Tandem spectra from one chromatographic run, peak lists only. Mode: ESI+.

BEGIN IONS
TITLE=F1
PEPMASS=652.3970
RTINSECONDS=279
133.086 100
177.113 39
635.385 34
89.063 22
221.138 13
89.056 13
636.381 6
131.073 6
265.168 6
652.402 6
134.088 6
591.356 5
353.221 5
219.127 4
END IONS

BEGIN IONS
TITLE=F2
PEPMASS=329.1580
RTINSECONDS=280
89.060 100
133.085 39
154.013 38
189.077 34
301.190 33
329.155 32
201.130 25
95.093 22
283.176 22
131.030 20
152.032 20
164.104 20
180.087 20
283.204 20
82.046 20
128.080 19
173.080 19
180.145 19
END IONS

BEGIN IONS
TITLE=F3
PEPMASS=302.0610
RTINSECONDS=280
93.990 100
123.009 42
204.983 37
220.134 31
128.073 22
182.158 20
161.036 16
221.125 15
263.030 14
160.993 14
132.013 13
100.076 11
132.021 9
161.068 9
210.150 9
115.007 8
96.994 8
193.112 7
END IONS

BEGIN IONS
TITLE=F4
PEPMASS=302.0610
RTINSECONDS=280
204.982 100
261.114 74
132.014 63
182.156 54
123.008 41
100.077 36
123.018 34
204.996 28
161.039 27
128.076 26
93.988 25
214.102 20
220.134 20
111.042 19
160.989 19
165.074 19
115.007 18
107.094 17
END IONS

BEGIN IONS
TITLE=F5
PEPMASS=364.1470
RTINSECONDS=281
149.024 100
207.067 43
150.027 8
208.074 5
347.175 5
347.191 4
307.160 4
END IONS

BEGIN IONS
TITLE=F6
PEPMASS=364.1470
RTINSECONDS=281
149.024 100
207.066 38
347.186 23
208.072 8
207.080 7
150.027 6
121.033 5
307.153 5
END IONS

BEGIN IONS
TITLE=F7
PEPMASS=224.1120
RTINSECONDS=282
196.114 100
97.970 28
182.086 13
97.975 12
183.109 11
147.010 11
123.088 8
182.097 7
181.083 7
182.108 7
197.113 7
141.078 6
142.913 6
181.095 6
97.950 5
208.116 5
132.080 5
142.900 5
END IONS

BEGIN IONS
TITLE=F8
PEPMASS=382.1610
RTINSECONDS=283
149.025 100
220.954 93
341.126 86
100.116 62
246.161 54
112.114 45
235.142 44
182.151 44
182.087 37
100.109 35
284.156 33
127.072 32
190.064 31
137.098 30
93.074 30
273.060 29
155.086 27
265.067 27
END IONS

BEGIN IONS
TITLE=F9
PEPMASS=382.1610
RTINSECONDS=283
100.117 100
127.051 83
112.118 74
83.084 67
365.248 49
203.959 42
220.959 41
243.078 38
149.027 38
100.111 37
336.148 36
300.148 35
220.945 34
176.966 33
365.151 28
69.071 26
223.122 26
337.156 26
END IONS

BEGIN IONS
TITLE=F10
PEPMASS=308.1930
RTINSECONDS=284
290.211 100
290.223 31
272.214 23
272.200 20
291.218 12
150.098 11
275.177 10
135.076 10
175.012 10
267.124 10
145.103 10
162.123 9
291.156 9
93.039 9
107.091 9
226.082 9
79.055 8
107.075 8
END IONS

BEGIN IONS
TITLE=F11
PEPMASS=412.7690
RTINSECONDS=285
114.093 100
220.186 32
227.179 28
226.196 16
395.296 15
209.161 12
196.136 10
100.086 10
228.156 10
268.219 10
341.252 10
318.253 10
155.128 8
225.162 8
395.188 8
210.152 8
157.075 7
222.101 7
END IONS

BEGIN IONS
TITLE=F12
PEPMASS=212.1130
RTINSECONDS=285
196.114 100
197.119 37
182.099 36
129.072 14
184.124 11
210.139 11
183.104 11
67.059 11
170.099 10
171.108 9
157.096 8
81.071 8
198.124 7
195.094 7
152.067 7
184.109 7
195.106 7
106.073 6
END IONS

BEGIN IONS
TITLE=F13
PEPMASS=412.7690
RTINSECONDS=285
114.092 100
210.151 22
377.287 17
268.211 15
341.248 14
395.296 14
227.177 13
323.233 12
360.261 12
228.156 10
322.249 9
212.170 8
115.103 8
155.125 8
100.108 8
256.165 8
228.164 8
100.120 7
END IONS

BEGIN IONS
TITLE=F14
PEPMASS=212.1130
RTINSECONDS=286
196.112 100
197.119 52
182.097 34
196.124 20
88.954 12
107.076 9
111.086 9
130.067 8
195.103 7
171.088 7
117.062 7
141.075 7
198.129 7
132.003 7
210.128 6
170.095 6
145.012 5
194.087 5
END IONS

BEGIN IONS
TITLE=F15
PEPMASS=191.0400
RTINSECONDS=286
148.055 100
147.044 59
91.054 58
105.036 49
103.058 46
119.049 45
132.057 42
133.035 41
163.076 39
132.064 30
68.980 26
102.048 26
77.042 22
120.059 21
133.025 18
146.038 17
105.068 15
118.039 15
END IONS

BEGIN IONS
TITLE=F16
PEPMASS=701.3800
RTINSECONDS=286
701.393 100
701.495 24
701.300 1
END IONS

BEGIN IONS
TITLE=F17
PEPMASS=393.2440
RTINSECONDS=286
70.066 100
393.243 61
375.265 47
251.148 47
353.175 42
269.156 37
241.155 34
273.102 29
269.170 28
206.115 25
112.087 24
265.103 23
199.107 22
227.105 22
114.097 21
149.023 21
86.103 20
145.018 20
END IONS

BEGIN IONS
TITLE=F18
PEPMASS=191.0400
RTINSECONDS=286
133.031 100
119.049 78
132.058 70
118.044 57
148.051 43
120.059 41
91.054 41
147.046 40
105.032 34
77.039 23
92.061 22
163.076 19
105.038 18
160.053 14
77.045 13
103.054 13
103.060 12
102.044 12
END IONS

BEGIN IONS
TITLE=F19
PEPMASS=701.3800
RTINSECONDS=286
701.393 100
701.493 27
END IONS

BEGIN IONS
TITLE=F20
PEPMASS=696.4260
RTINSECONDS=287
133.086 100
177.113 51
89.061 41
679.424 32
221.141 23
134.091 12
680.414 12
131.070 11
679.398 11
175.095 10
265.167 10
309.197 7
267.183 7
353.215 6
219.121 5
263.150 5
574.292 4
680.441 4
END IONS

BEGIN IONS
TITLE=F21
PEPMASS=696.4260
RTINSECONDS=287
133.087 100
177.114 56
679.412 40
696.435 29
89.066 20
221.140 18
680.415 17
89.058 16
265.170 11
175.094 9
309.190 8
87.043 5
131.071 5
680.449 5
END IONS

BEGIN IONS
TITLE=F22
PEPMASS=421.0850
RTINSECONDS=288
247.058 100
265.111 94
207.066 76
149.028 62
149.020 33
305.099 31
215.059 27
169.045 20
157.053 18
150.024 17
266.113 16
179.029 14
363.070 13
248.064 12
179.040 12
175.062 12
189.054 11
287.092 10
END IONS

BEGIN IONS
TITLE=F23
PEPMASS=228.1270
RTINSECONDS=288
100.077 100
182.157 45
111.045 37
111.056 9
128.074 8
129.073 8
168.065 6
128.066 6
110.065 5
185.130 5
110.071 5
82.066 5
101.080 4
211.094 4
55.059 4
END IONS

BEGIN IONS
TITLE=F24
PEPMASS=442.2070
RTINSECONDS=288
385.181 100
360.157 49
425.216 35
322.258 32
399.242 32
343.139 29
360.167 28
425.230 24
276.039 20
251.140 20
273.127 20
120.079 19
155.125 19
114.095 18
424.179 18
361.178 18
308.121 17
210.124 17
END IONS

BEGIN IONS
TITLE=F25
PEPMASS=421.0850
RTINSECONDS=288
247.058 100
265.113 94
207.067 49
305.103 31
149.023 30
149.032 23
179.034 17
265.098 17
157.049 11
363.073 11
248.063 9
266.112 9
229.053 9
208.064 6
99.011 6
306.106 6
215.056 5
157.059 5
END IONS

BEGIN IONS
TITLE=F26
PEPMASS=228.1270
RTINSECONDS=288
100.076 100
111.047 69
182.153 51
182.162 24
128.072 18
110.061 16
83.089 11
82.066 8
58.075 8
183.156 8
100.118 6
168.074 5
END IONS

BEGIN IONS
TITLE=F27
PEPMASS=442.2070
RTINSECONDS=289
385.190 100
425.215 100
114.090 36
100.113 34
285.156 27
360.155 27
399.234 22
381.239 21
442.203 20
360.139 19
70.066 17
99.054 17
243.077 17
251.137 17
132.991 15
343.136 15
177.099 14
153.074 14
END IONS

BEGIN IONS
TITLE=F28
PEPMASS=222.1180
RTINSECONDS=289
140.071 100
122.059 26
94.067 16
80.050 12
122.067 11
181.088 9
112.075 8
111.047 7
207.108 7
154.071 5
91.056 5
97.056 5
141.080 4
181.095 4
END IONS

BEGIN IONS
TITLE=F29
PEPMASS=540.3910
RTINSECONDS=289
523.392 100
396.328 78
392.290 39
210.157 35
227.174 34
442.148 34
523.417 34
114.089 32
413.351 28
299.191 24
397.332 23
228.160 23
340.258 22
114.096 21
284.223 20
241.161 20
540.389 19
266.223 19
END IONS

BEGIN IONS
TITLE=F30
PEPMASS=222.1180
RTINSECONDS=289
140.072 100
122.061 16
111.042 8
94.066 6
83.086 6
80.048 5
55.054 4
END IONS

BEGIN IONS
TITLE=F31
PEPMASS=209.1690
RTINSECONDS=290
127.124 100
83.087 10
128.127 5
83.094 5
182.155 4
END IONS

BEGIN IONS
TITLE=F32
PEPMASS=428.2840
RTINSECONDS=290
114.091 100
228.160 43
428.285 10
245.188 10
227.176 10
115.095 7
184.132 7
279.214 6
166.122 6
166.129 5
138.134 4
229.167 4
279.199 4
END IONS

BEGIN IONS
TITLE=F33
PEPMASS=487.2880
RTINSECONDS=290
133.091 100
133.083 99
89.057 41
187.139 40
89.062 38
203.174 29
239.148 26
130.041 24
87.045 23
99.086 22
131.069 22
452.267 20
187.125 20
470.275 19
388.139 16
425.137 16
99.081 15
151.097 15
END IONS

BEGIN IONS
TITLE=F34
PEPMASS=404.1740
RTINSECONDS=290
193.051 100
196.137 44
273.043 38
213.193 36
193.063 33
184.062 31
322.208 29
229.055 27
117.140 27
367.007 25
145.105 25
194.068 25
135.092 24
288.223 23
304.175 22
187.065 21
209.166 21
229.045 21
END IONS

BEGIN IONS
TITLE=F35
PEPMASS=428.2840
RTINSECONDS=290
114.092 100
228.161 55
184.138 15
245.189 12
279.206 9
428.279 8
227.174 8
166.125 6
227.183 5
229.165 4
END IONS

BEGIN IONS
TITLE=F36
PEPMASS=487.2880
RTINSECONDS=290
133.087 100
89.061 44
195.128 28
143.110 17
249.178 15
133.097 13
302.708 13
441.273 12
89.070 12
110.108 12
73.031 11
173.106 11
99.083 11
233.125 10
193.063 10
207.071 10
239.152 10
443.179 9
END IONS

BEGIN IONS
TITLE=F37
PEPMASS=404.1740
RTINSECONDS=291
207.068 100
288.227 73
171.011 71
229.056 62
149.021 59
149.032 57
193.055 55
307.113 53
98.096 48
194.051 46
100.113 45
135.084 43
241.164 39
365.194 39
131.084 38
358.274 38
213.083 36
277.108 36
END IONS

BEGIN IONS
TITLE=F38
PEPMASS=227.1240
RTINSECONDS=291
118.066 100
145.077 98
146.081 8
119.069 5
91.060 4
END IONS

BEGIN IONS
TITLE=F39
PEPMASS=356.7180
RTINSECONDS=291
114.091 100
148.120 19
254.217 14
213.195 13
322.261 11
254.208 11
227.176 10
338.254 10
111.044 8
239.048 8
136.049 7
155.128 7
209.162 7
300.204 7
141.116 7
214.145 7
323.237 7
187.078 7
END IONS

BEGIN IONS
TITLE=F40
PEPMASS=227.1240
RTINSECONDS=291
118.065 100
145.076 77
118.072 33
146.091 8
212.140 6
119.073 5
119.065 5
146.078 5
END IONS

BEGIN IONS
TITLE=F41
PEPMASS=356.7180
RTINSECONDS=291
114.097 100
114.090 58
155.132 43
254.212 25
324.246 24
96.080 24
148.120 22
213.194 19
227.175 17
326.281 17
210.149 15
100.111 15
312.113 14
168.150 14
209.176 12
100.120 12
182.156 11
157.141 11
END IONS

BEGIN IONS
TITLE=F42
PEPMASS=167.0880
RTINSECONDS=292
84.960 100
84.966 56
82.069 53
94.065 47
67.044 43
77.041 39
79.057 39
95.062 37
91.050 33
95.072 25
105.069 21
83.068 20
80.051 19
127.055 19
82.061 19
79.052 17
80.058 17
152.065 16
END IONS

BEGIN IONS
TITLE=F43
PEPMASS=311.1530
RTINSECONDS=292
254.212 100
154.123 43
294.186 34
172.134 28
237.104 21
213.116 20
195.108 18
275.211 16
208.113 13
154.135 13
158.121 12
180.915 12
212.141 11
86.105 11
207.107 11
215.176 10
242.117 9
109.102 9
END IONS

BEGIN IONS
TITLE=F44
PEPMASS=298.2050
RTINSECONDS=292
180.139 100
198.150 43
152.143 10
145.102 7
181.147 7
216.101 7
135.121 6
171.119 6
170.116 5
216.164 5
119.088 5
107.087 5
134.100 5
162.127 4
152.154 4
117.071 4
163.115 4
END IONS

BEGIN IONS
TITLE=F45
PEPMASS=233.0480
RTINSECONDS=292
69.047 100
151.122 99
151.130 46
129.075 25
152.130 18
187.114 16
128.068 16
147.069 15
133.105 14
103.063 13
116.027 13
145.107 12
91.052 11
129.945 11
109.994 10
106.032 10
75.021 9
93.019 9
END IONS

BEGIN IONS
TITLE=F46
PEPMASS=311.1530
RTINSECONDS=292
254.216 100
254.206 28
154.132 25
294.188 24
172.133 23
237.118 21
154.121 20
195.119 17
229.105 13
112.029 13
294.202 12
105.042 10
240.197 10
211.097 10
230.123 9
126.135 9
238.112 8
226.128 8
END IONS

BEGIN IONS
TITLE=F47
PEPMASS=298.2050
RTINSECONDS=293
180.139 100
198.150 43
181.143 11
145.100 11
145.109 9
170.120 6
238.203 6
199.155 6
152.146 5
107.085 5
181.105 5
160.115 5
162.135 4
180.103 4
171.118 4
END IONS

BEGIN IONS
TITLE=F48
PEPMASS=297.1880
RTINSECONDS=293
170.119 100
180.139 79
169.134 62
180.102 55
198.151 48
98.024 46
215.138 27
237.199 25
156.102 21
251.215 18
126.130 16
88.037 16
83.085 10
88.043 10
142.127 9
100.111 8
155.118 8
115.052 7
END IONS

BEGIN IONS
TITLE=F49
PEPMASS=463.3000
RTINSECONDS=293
392.198 100
261.100 99
427.251 98
112.113 84
121.073 75
149.029 72
110.098 70
315.101 70
115.097 67
99.067 65
249.089 61
382.126 61
203.089 57
382.234 57
335.740 56
365.125 54
342.182 54
203.137 51
END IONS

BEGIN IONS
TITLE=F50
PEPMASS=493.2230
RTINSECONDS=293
447.240 100
475.232 77
493.229 23
476.229 17
448.257 16
448.234 13
476.252 11
475.256 9
341.738 7
407.197 7
314.193 6
149.101 6
184.076 6
203.130 6
460.195 6
72.086 6
313.187 6
463.325 5
END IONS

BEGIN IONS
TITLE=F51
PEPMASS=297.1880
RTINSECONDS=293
169.134 100
215.138 52
180.139 50
180.104 45
156.102 43
170.116 40
251.211 35
142.124 32
98.026 32
170.126 31
126.129 30
100.113 26
88.041 17
198.151 16
215.150 14
180.030 12
237.191 9
155.118 9
END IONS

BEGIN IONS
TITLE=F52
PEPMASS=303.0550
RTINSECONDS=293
204.138 100
222.150 90
139.056 19
121.046 12
244.212 12
121.039 11
159.109 11
176.143 10
285.204 10
138.080 8
158.081 8
99.045 8
179.018 8
177.972 7
285.194 7
259.231 7
257.200 7
258.180 7
END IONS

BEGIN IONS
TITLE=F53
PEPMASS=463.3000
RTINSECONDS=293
149.021 100
251.094 80
112.113 71
388.791 59
149.032 49
269.828 46
99.064 44
192.098 43
END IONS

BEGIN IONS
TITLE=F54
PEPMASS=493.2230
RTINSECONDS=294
475.236 100
447.237 55
448.237 32
459.268 17
433.407 16
326.105 12
437.327 11
447.260 10
457.262 9
299.069 8
393.361 8
145.053 8
267.175 8
337.249 7
421.251 7
196.177 7
207.084 7
355.770 7
END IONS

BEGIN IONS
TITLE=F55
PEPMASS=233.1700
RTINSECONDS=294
151.123 100
69.045 82
152.128 6
END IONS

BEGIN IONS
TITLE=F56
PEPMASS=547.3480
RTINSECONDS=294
133.085 100
89.060 78
530.231 39
491.115 39
226.193 36
423.075 36
483.151 36
307.212 34
502.166 31
503.357 31
512.330 30
530.149 30
99.090 29
177.119 29
391.013 29
177.112 28
291.168 27
116.081 26
END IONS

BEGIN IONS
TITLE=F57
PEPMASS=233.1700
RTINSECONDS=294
151.123 100
69.045 75
152.126 5
END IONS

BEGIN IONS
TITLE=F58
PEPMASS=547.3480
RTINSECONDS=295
133.088 100
537.379 71
177.112 54
304.115 43
396.780 43
469.676 43
503.213 43
89.059 41
197.134 41
114.093 39
297.152 38
302.961 38
229.050 37
324.171 37
235.119 36
295.188 34
87.051 33
113.103 33
END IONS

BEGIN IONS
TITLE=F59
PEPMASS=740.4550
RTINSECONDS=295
133.087 100
723.440 79
177.114 63
89.061 26
415.222 23
724.448 22
131.072 18
175.101 10
740.446 10
309.190 10
441.265 8
397.243 7
134.094 7
265.162 7
221.134 6
503.323 6
221.145 5
87.044 4
END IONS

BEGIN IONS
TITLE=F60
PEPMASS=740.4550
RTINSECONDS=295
133.087 100
723.440 63
740.462 61
177.114 38
415.223 33
89.062 32
221.140 14
309.195 11
177.106 10
265.169 10
724.438 10
353.217 10
724.461 8
134.092 7
131.073 6
175.095 6
693.281 5
327.208 4
END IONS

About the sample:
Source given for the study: cover crops
Preparation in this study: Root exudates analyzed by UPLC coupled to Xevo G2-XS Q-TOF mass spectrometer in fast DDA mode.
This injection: material: root exudate
Study: CoverCrop RootExudates LCMS/MS DDA
Keywords: cover crops
